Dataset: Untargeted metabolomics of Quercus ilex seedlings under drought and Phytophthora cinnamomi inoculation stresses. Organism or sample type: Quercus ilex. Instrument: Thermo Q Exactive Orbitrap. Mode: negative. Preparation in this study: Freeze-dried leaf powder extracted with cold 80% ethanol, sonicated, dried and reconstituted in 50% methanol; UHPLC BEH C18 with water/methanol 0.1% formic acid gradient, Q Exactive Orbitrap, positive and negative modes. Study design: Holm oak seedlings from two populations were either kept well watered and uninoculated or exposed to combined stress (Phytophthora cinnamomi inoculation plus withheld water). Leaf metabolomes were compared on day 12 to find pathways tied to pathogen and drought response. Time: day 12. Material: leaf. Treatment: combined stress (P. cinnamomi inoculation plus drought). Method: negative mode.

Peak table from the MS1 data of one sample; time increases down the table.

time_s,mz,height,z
348,565.1922,1.6e6,1
348,569.1871,1.4e6,-
348,551.1771,8.2e5,-
348,113.9887,7.0e6,-
348,345.0977,1.8e6,1
348,435.0931,1.5e6,-
348,793.2348,8.6e5,1
349,391.1609,6.4e6,1
349,629.1144,1.2e6,1
349,443.1543,1.0e6,1
349,651.2486,8.3e5,1
349,577.0809,6.1e6,1
349,561.0650,2.9e6,1
349,271.1550,8.4e5,-
349,531.0753,4.8e6,1
349,455.1769,1.3e6,1
349,927.1835,1.1e6,1
350,765.0944,5.1e6,1
350,461.0726,2.9e6,1
350,298.9831,9.1e6,1
350,112.9815,2.2e6,-
350,481.1139,5.9e6,1
350,316.9937,3.2e6,1
350,331.0094,2.9e6,1
350,603.0051,2.2e6,1
350,368.9861,1.6e6,1
350,363.0357,1.3e6,1
350,349.0199,1.2e6,1
350,527.1377,1.2e6,1
350,459.1508,8.9e6,1
350,113.9888,7.1e6,-
350,307.1396,1.3e6,1
350,623.2191,1.3e6,1
350,344.9884,1.3e6,-
350,491.1915,1.1e6,1
351,537.1976,6.0e6,1
351,533.0850,1.3e6,-
351,555.2080,8.0e5,1
351,503.0964,1.6e6,1
351,581.1874,1.1e6,1
351,553.1925,8.4e5,1
352,549.1014,8.4e6,1
352,479.1194,1.4e6,1
352,563.2342,1.2e6,1
352,471.0849,1.1e6,1
352,417.0439,9.0e5,-
352,303.0508,8.3e5,1
352,433.1139,4.3e6,1
352,501.1615,2.2e6,1
352,511.1637,1.2e6,1
352,78.9590,2.5e6,-
352,547.1068,2.2e6,1
353,435.1295,5.3e6,1
353,130.9440,2.5e6,-
353,207.9310,7.6e5,-
353,493.0988,7.2e6,1
353,595.2605,6.3e6,1
353,589.2292,2.2e6,1
353,599.1041,1.8e6,1
353,361.1502,1.5e6,1
353,651.2269,8.5e5,1
353,621.2374,1.4e6,1
353,355.1032,1.2e6,1
353,373.1401,8.4e5,-
354,601.2290,1.5e6,1
354,487.1332,1.4e6,1
354,511.1430,1.6e6,1
354,677.1848,1.5e6,1
354,567.2080,7.9e5,1
354,625.2136,7.1e6,1
354,431.1921,5.0e6,1
354,397.1501,3.8e6,1
354,499.1798,3.6e6,1
354,693.2009,2.5e6,1
354,439.0669,1.9e6,1
354,417.1543,1.0e6,1
354,347.1134,9.7e5,1
354,523.1820,8.8e5,1
354,647.1960,8.2e5,1
354,615.1853,8.1e5,1
355,517.1560,1.9e6,1
355,631.2402,1.6e6,1
355,523.2392,1.4e6,1
355,136.9913,1.3e6,-
355,489.1625,9.5e5,1
355,447.1871,8.8e5,1
355,461.1066,3.4e6,1
355,593.2084,3.1e6,1
355,541.1348,2.1e6,1
355,483.1870,9.3e5,1
355,661.1954,8.9e5,1
355,455.1770,4.8e6,1
356,523.1639,1.7e6,1
356,443.1323,1.2e6,1
356,609.1228,1.1e6,1
356,569.2234,2.1e6,1
356,511.2399,1.8e6,1
356,549.1975,1.6e6,1
356,315.0873,1.4e6,1
356,489.1482,1.4e6,1
356,637.2112,9.0e5,1
356,511.1240,8.4e5,1
356,565.1432,8.0e5,1
356,113.9887,7.5e6,-
356,241.1557,7.4e6,1
356,355.1484,7.3e6,1
356,130.9440,3.2e6,-
356,413.1429,1.8e6,1
356,577.2111,1.1e6,1
356,461.2391,1.0e6,1
357,173.0818,1.2e6,-
357,613.2134,1.1e6,-
357,481.1140,1.1e6,1
357,695.5070,1.0e6,1
357,555.1701,7.6e5,1
357,131.0712,1.6e6,-
357,629.1144,5.8e6,1
357,393.1765,4.1e6,1
357,509.2234,3.9e6,1
357,611.2553,3.0e6,1
357,467.1195,1.9e6,1
357,461.1641,1.6e6,1
357,509.2029,9.5e5,1
357,373.1289,8.2e5,1
358,137.0243,9.0e6,1
358,743.1075,1.8e6,1
358,445.1690,1.7e6,1
358,567.2654,5.2e6,1
358,547.2391,1.4e6,1
358,353.1240,7.5e5,-
359,635.0808,1.4e6,1
359,531.0542,1.1e6,1
359,713.0967,7.2e6,1
359,473.1662,4.1e6,1
359,593.2085,2.5e6,-
359,391.1608,2.1e6,1
359,501.0652,1.7e6,1
359,621.0856,1.6e6,1
359,697.0801,1.5e6,1
359,569.1626,8.0e5,1
359,547.0702,4.3e6,1
359,517.1898,3.8e6,1
359,547.1799,2.1e6,1
359,597.0885,1.0e6,1
360,372.2500,2.6e6,1
360,589.2290,1.7e6,1
360,563.1952,1.0e6,1
360,609.1220,8.9e5,-
360,431.0616,8.8e5,1
360,136.9913,7.6e5,-
360,375.1657,3.4e6,1
360,130.9440,3.0e6,-
360,525.1606,1.2e6,1
360,440.2376,1.0e6,1
360,207.0661,9.6e5,1
360,603.2445,2.6e6,1
360,479.2132,2.4e6,-
361,625.2135,2.2e6,1
361,361.1502,1.2e6,1
361,467.1770,1.2e6,1
361,455.1346,8.3e5,1
361,597.2764,1.6e6,1
361,435.2242,8.1e5,1
361,503.1772,9.9e5,1
361,477.1399,8.7e5,-
362,521.1847,5.1e6,1
362,419.1346,3.2e6,1
362,505.1696,1.9e6,1
362,533.1272,3.3e6,1
362,443.1687,8.9e5,1
362,130.9440,3.0e6,-
362,473.1300,1.8e6,1
362,197.9631,7.6e5,-
363,583.1666,1.6e6,1
363,131.0712,1.1e6,-
363,173.0818,9.8e5,-
364,471.1868,2.5e6,1
364,539.1741,9.4e5,1
364,471.0847,8.8e5,1
364,533.0855,8.1e5,1
364,503.0964,1.3e6,1
364,431.1921,5.7e6,1
364,465.1188,1.6e6,1
364,579.1120,1.1e6,1
364,569.1615,8.0e5,-
364,551.2132,7.7e5,1
365,601.1196,1.1e6,1
365,563.1944,9.5e5,1
365,518.1935,9.5e5,-
365,585.1778,9.4e5,1
365,319.1395,6.8e6,1
365,499.1798,2.9e6,1
365,547.1799,2.1e6,-
365,595.2031,7.6e5,1
365,511.2393,3.5e6,1
365,461.1066,1.5e6,1
365,579.2271,1.0e6,1
365,461.1453,7.9e5,1
365,587.1589,7.5e5,1
366,130.9440,2.9e6,-
